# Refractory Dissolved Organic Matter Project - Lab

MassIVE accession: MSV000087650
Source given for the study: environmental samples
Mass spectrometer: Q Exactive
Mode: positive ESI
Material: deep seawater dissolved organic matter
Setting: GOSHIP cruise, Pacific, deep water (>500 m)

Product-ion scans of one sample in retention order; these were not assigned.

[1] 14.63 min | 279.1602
64.982 11
75.910 12
83.882 13
101.084 12
108.128 14
149.022 100
185.030 14
193.766 12
219.100 15
232.913 13
247.097 13
255.880 28
261.112 14

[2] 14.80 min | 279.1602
53.967 13
67.096 13
119.918 15
149.023 100
191.106 15
194.836 14
219.101 24
227.863 16
261.113 33
279.161 36

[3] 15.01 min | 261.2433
61.935 33
82.989 40
106.894 36
110.967 36
119.067 34
146.988 30
169.086 30
173.094 57
175.810 31
201.090 100
201.127 84
203.107 34
215.107 71
215.142 76
219.102 42
219.171 32
224.005 39
243.102 72
243.137 89
254.987 32

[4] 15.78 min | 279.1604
55.059 19
100.111 20
126.063 26
149.023 100
162.970 27
172.140 22
187.110 36
191.070 24
191.105 57
201.091 26
205.085 28
219.101 57
233.116 51
237.032 23
251.105 28
261.112 48
279.162 39
